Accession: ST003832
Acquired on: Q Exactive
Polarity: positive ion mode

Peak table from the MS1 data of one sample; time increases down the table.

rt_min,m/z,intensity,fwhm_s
8.20,137.035,2.5e5,12
8.20,158.154,1.8e5,89
8.20,788.614,1.2e5,40
8.20,236.150,1.2e5,15
8.20,216.050,1.1e5,16
8.20,279.118,8.1e4,19
8.20,407.098,5.5e4,10
8.23,203.103,4.3e5,19
8.23,326.088,1.7e5,18
8.23,265.103,1.5e5,32
8.23,472.168,1.5e5,12
8.23,138.079,1.1e5,10
8.23,361.207,1.1e5,13
8.23,462.141,1.0e5,13
8.23,438.158,8.7e4,9
8.23,280.115,8.3e4,10
8.23,168.077,7.1e4,16
8.23,347.089,6.6e4,9
8.23,423.182,6.2e4,16
8.23,325.092,4.3e4,6
8.25,336.092,2.1e5,21
8.25,232.081,2.0e5,36
8.25,344.090,1.9e5,12
8.25,410.129,1.2e5,34
8.25,171.029,8.5e4,24
8.25,140.071,7.9e4,12
8.25,368.099,7.1e4,42
8.25,362.071,7.0e4,32
8.25,292.066,4.5e4,12
8.25,241.067,4.3e4,6
8.28,214.071,2.9e5,15
8.28,441.116,2.1e5,58
8.28,279.071,1.7e5,22
8.28,263.057,1.7e5,16
8.28,275.087,1.6e5,27
8.28,276.071,1.5e5,30
8.28,386.109,1.5e5,13
8.28,411.104,1.1e5,16
8.28,160.061,8.7e4,25
8.28,356.118,8.4e4,21
8.28,231.061,7.9e4,30
8.28,369.094,7.6e4,19
8.28,378.083,7.3e4,18
8.28,227.055,6.4e4,18
8.28,201.040,6.3e4,7
8.28,479.131,5.3e4,12
8.28,414.996,5.1e4,9
8.28,413.121,4.4e4,6
8.28,296.131,3.8e4,34
8.30,391.080,4.6e5,12
8.30,332.063,3.6e5,15
8.30,319.009,3.4e5,15
8.30,143.045,3.0e5,29
8.30,413.062,2.8e5,16
8.30,227.102,2.7e5,25
8.30,305.110,2.6e5,10
8.30,295.050,2.5e5,15
8.30,245.113,2.4e5,24
8.30,178.071,2.2e5,15
8.30,186.076,2.0e5,13
8.30,172.116,1.8e5,37
8.30,297.027,1.4e5,12
8.30,212.105,1.3e5,19
8.30,280.070,1.3e5,16
8.30,212.104,1.2e5,15
8.30,458.076,1.2e5,12
8.30,202.071,1.2e5,22
8.30,472.239,1.2e5,13
8.30,326.125,9.8e4,21
8.30,321.092,8.9e4,19
8.30,216.086,8.6e4,40
8.30,129.035,7.9e4,15
8.30,340.104,7.7e4,13
8.30,463.031,7.6e4,13
8.30,412.066,7.4e4,13
8.30,407.040,6.6e4,7
8.30,315.037,6.6e4,12
8.30,212.109,6.4e4,7
8.30,242.087,6.3e4,18
8.30,334.982,6.2e4,10
8.30,297.039,6.0e4,12
8.30,187.041,5.8e4,10
8.30,339.119,5.8e4,10
8.30,476.087,5.4e4,12
8.30,159.046,5.0e4,7
8.30,140.011,5.0e4,6
8.30,429.022,4.9e4,6
8.30,155.010,4.5e4,9
8.30,328.104,4.5e4,13
8.30,156.066,3.9e4,16
8.33,390.083,1.1e5,10
8.33,147.076,8.6e4,31
8.33,285.013,8.4e4,16
8.33,408.106,7.1e4,6
8.33,410.041,6.1e4,12
8.35,98.984,2.8e5,13
8.35,337.019,2.5e5,15
8.35,446.072,1.3e5,63
8.35,336.075,1.1e5,18
8.35,311.028,7.1e4,9
8.35,352.054,6.6e4,12
8.35,393.100,6.1e4,9
8.35,787.601,5.6e4,18
8.38,442.116,3.9e5,15
8.38,390.096,2.8e5,15
8.38,102.128,2.2e5,48
8.38,235.062,1.9e5,15
8.38,349.087,1.7e5,21
8.38,294.081,1.7e5,30
8.38,328.087,1.3e5,12
8.38,220.081,1.2e5,35
8.38,247.139,1.2e5,16
8.38,119.034,8.2e4,25
8.38,181.008,7.3e4,16
8.38,189.056,7.1e4,12
8.38,217.070,7.0e4,30
8.38,455.046,6.5e4,9
8.38,159.026,6.3e4,7
8.38,353.087,5.0e4,10
8.38,244.118,5.0e4,19
8.38,296.052,4.7e4,7
8.38,217.051,4.6e4,7
8.40,233.077,4.7e5,79
8.40,162.040,3.3e5,28
8.40,447.072,2.5e5,16
8.40,235.092,2.1e5,16
8.40,248.076,1.9e5,30
8.40,333.092,1.8e5,13
8.40,472.110,1.8e5,15
8.40,318.026,1.6e5,16
8.40,244.081,1.3e5,22
8.40,495.139,1.3e5,19
8.40,190.071,1.1e5,24
8.40,382.114,9.2e4,15
8.40,339.103,8.2e4,44
8.40,228.123,7.8e4,32
8.40,438.103,7.3e4,16
8.40,122.081,5.5e4,24
8.40,374.155,4.7e4,6
8.40,175.071,4.3e4,24
8.40,371.109,4.1e4,6
8.42,200.017,1.3e5,30
8.45,325.031,2.7e5,21
8.45,332.074,1.5e5,10
8.45,230.006,1.4e5,21
8.45,277.102,1.1e5,41
8.45,324.034,7.3e4,19
8.45,255.058,7.0e4,25
8.47,189.196,3.9e5,31
8.47,320.078,2.8e5,10
8.47,278.086,2.8e5,30
8.47,276.195,2.1e5,41
8.47,366.139,2.0e5,43
8.47,376.065,1.8e5,10
8.47,291.068,1.7e5,10
8.47,346.124,1.5e5,12
8.47,225.090,1.3e5,19
8.47,250.051,1.3e5,18
8.47,201.016,1.3e5,12
8.47,266.087,1.3e5,25
8.47,277.089,1.1e5,12
8.47,336.072,9.8e4,7
8.47,372.093,9.7e4,10
8.47,359.038,8.9e4,12
8.47,260.171,8.1e4,15
8.47,251.095,5.6e4,40
8.50,400.125,3.4e5,27
8.50,401.214,3.0e5,16
8.50,308.090,3.0e5,28
8.50,342.059,2.8e5,9
8.50,268.102,2.3e5,27
8.50,293.097,2.3e5,19
8.50,322.106,2.3e5,10
8.50,354.084,2.0e5,27
8.50,248.016,1.9e5,10
8.50,166.090,1.8e5,13
8.50,319.063,1.6e5,12
8.50,213.094,1.5e5,31
8.50,79.228,1.1e5,9
8.50,213.048,1.1e5,13
8.50,244.190,1.0e5,117
8.50,358.033,9.5e4,6
8.50,330.129,9.1e4,13
8.50,212.176,9.1e4,35
8.50,250.988,8.3e4,38
8.50,377.049,8.2e4,9
8.50,307.065,7.9e4,25
8.50,233.113,7.8e4,21
8.50,200.055,7.2e4,22
8.50,328.011,6.4e4,6
8.52,144.029,4.9e5,27
8.52,239.139,4.4e5,34
8.52,221.113,4.2e5,18
8.52,179.040,4.0e5,12
8.52,160.024,4.0e5,28
8.52,178.035,3.6e5,25
8.52,290.055,3.0e5,9
8.52,215.066,2.8e5,16
8.52,128.034,2.7e5,10
8.52,307.081,2.6e5,9
8.52,721.053,2.2e5,12
8.52,202.035,2.2e5,10
8.52,157.013,2.1e5,9
8.52,256.263,2.0e5,27
8.52,327.103,2.0e5,12
8.52,158.045,2.0e5,9
8.52,314.084,1.9e5,9
8.52,312.037,1.9e5,9
8.52,111.008,1.9e5,10
8.52,264.088,1.8e5,10
8.52,233.026,1.8e5,9
8.52,261.060,1.8e5,27
8.52,660.062,1.6e5,10
8.52,191.102,1.5e5,12
8.52,120.060,1.3e5,10
8.52,495.062,1.3e5,12
8.52,228.090,1.3e5,18
8.52,258.044,1.3e5,10
8.52,230.113,1.2e5,19
8.52,163.071,1.0e5,44
8.52,399.129,9.9e4,19
8.52,398.092,9.0e4,12
8.52,295.113,8.5e4,28
8.52,618.107,8.2e4,7
8.52,248.089,7.5e4,6
8.52,128.071,7.5e4,47
8.52,327.079,6.9e4,6
8.52,789.617,6.1e4,82
8.52,100.039,5.6e4,10
8.52,380.081,5.1e4,7
8.55,177.043,4.0e5,12
8.55,410.109,3.9e5,9
8.55,707.074,3.8e5,12
8.55,274.092,3.5e5,12
8.55,231.097,3.4e5,15
8.55,194.085,3.1e5,28
8.55,382.134,2.7e5,10
8.55,287.043,2.6e5,12
8.55,129.018,2.5e5,9
8.55,503.050,2.5e5,10
8.55,329.118,2.5e5,9
8.55,393.049,2.3e5,13
8.55,162.076,2.2e5,21
8.55,175.024,2.1e5,9
8.55,140.034,1.9e5,10
8.55,229.082,1.8e5,13
8.55,613.151,1.7e5,15
8.55,317.181,1.6e5,12
8.55,159.040,1.6e5,9
8.55,194.102,1.6e5,34
8.55,366.117,1.5e5,28
8.55,180.050,1.5e5,7
8.55,293.084,1.5e5,10
8.55,389.055,1.5e5,12
8.55,316.118,1.5e5,10
8.55,164.055,1.4e5,25
8.55,144.066,1.3e5,24
8.55,292.114,1.3e5,25
8.55,284.294,1.3e5,25
8.55,79.007,1.2e5,10
8.55,331.077,1.2e5,9
8.55,118.050,1.2e5,13
8.55,554.056,1.2e5,9
8.55,344.041,1.2e5,10
8.55,113.035,1.2e5,16
8.55,364.068,1.1e5,9
8.55,224.076,1.1e5,34
8.55,405.135,1.0e5,9
8.55,607.058,1.0e5,10
8.55,79.450,9.5e4,9
8.55,142.050,9.0e4,24
8.55,235.080,8.1e4,22
8.55,387.144,8.1e4,7
8.55,662.060,8.1e4,12
8.55,217.107,8.0e4,25
8.55,124.039,7.2e4,15
8.55,178.159,6.7e4,97
8.55,105.074,6.7e4,35
8.55,129.077,6.2e4,10
8.57,448.050,5.0e5,10
8.57,342.044,4.7e5,12
8.57,124.073,4.5e5,12
8.57,497.059,4.4e5,10
8.57,285.046,3.4e5,12
8.57,391.052,2.9e5,12
8.57,265.066,2.5e5,10
8.57,442.059,2.4e5,12
8.57,84.044,2.3e5,21
8.57,450.047,2.3e5,10
8.57,283.049,2.2e5,13
8.57,117.113,2.1e5,15
8.57,153.090,1.7e5,18
8.57,310.124,1.7e5,10
8.57,189.985,1.7e5,13
8.57,658.066,1.4e5,9
8.57,395.047,1.4e5,12
8.57,292.102,1.3e5,19
8.57,189.051,1.2e5,38
8.57,181.038,1.2e5,12
8.57,305.097,1.1e5,31
8.57,373.207,9.7e4,21
8.57,289.040,9.5e4,10
8.57,609.056,9.1e4,9
8.57,121.063,9.0e4,9
8.57,430.229,8.9e4,15
8.57,367.094,7.4e4,12
8.60,332.146,4.3e5,9
8.60,501.053,3.8e5,12
8.60,375.198,3.4e5,12
8.60,132.058,2.2e5,16
8.60,248.040,1.9e5,10
8.60,156.070,1.5e5,7
8.60,79.229,1.5e5,7
8.60,328.114,1.3e5,13
8.60,212.087,1.3e5,25
8.60,323.108,1.1e5,27
8.60,218.113,9.5e4,21
8.60,156.025,9.0e4,6
8.60,144.048,9.0e4,34
8.60,383.216,6.0e4,21
8.62,164.091,4.4e5,13
8.62,88.112,3.3e5,15
8.62,410.073,2.9e5,19
8.62,157.074,2.7e5,13
8.62,412.116,2.1e5,6
8.62,276.088,2.0e5,10
8.62,394.133,1.7e5,15
8.62,128.143,1.1e5,29
8.62,82.052,1.0e5,7
8.62,150.128,9.2e4,44
8.62,304.113,8.8e4,9
8.62,249.119,8.3e4,15
8.62,117.076,8.0e4,7
8.62,156.128,7.2e4,12
8.62,95.060,6.7e4,16
8.62,70.065,6.6e4,18
8.62,75.055,6.3e4,28
8.62,112.087,5.0e4,22
8.65,343.153,3.3e5,18
8.65,129.102,1.7e5,168
8.65,258.087,1.6e5,18
8.65,136.112,1.2e5,100
8.65,247.973,1.2e5,13
8.65,167.092,1.1e5,13
8.65,159.186,9.8e4,22
8.65,258.980,8.0e4,19
8.67,322.124,3.3e5,15
8.67,187.071,1.3e5,38
8.67,409.076,1.2e5,12
8.67,258.080,1.1e5,22
8.67,178.059,8.3e4,15
8.67,141.066,7.1e4,25
8.67,204.064,4.7e4,13
8.69,225.048,3.4e5,19
8.69,332.095,1.8e5,15
8.69,249.969,1.1e5,13
8.69,71.072,7.7e4,19
8.69,371.315,6.9e4,25
8.69,153.066,6.1e4,18
8.69,208.154,5.8e4,24
8.72,135.096,2.2e5,15
8.72,71.073,1.8e5,16
8.72,256.984,1.6e5,16
8.72,166.062,1.2e5,13
8.72,376.076,8.1e4,9
8.72,157.097,6.7e4,13
8.72,295.113,6.5e4,16
8.72,424.114,6.0e4,13
8.74,310.113,3.9e5,16
8.74,402.132,3.5e5,15
8.74,86.096,2.4e5,15
8.74,366.131,1.4e5,13
8.74,237.169,6.9e4,24
8.74,123.092,3.8e4,16
8.77,98.984,2.3e5,16
8.77,296.065,1.8e5,12
8.77,515.212,1.6e5,10
8.77,190.097,1.0e5,12
8.77,401.136,1.0e5,15
8.77,257.673,7.6e4,15
8.77,185.092,6.7e4,24
8.77,241.022,4.7e4,10
8.79,257.998,3.8e5,19
8.79,441.194,1.7e5,12
8.79,284.106,1.3e5,16
8.79,316.162,1.2e5,18
8.79,469.197,1.1e5,13
8.79,367.093,9.5e4,16
8.79,181.008,8.4e4,13
8.79,312.120,8.1e4,12
8.79,165.051,5.8e4,19
8.79,163.133,5.5e4,16
8.79,99.055,5.3e4,27
8.79,214.071,4.3e4,7
8.82,258.002,2.9e5,15
8.82,499.216,2.8e5,16
8.82,176.092,2.2e5,13
8.82,132.107,1.6e5,7
8.82,258.136,1.1e5,18
8.82,176.139,1.1e5,21
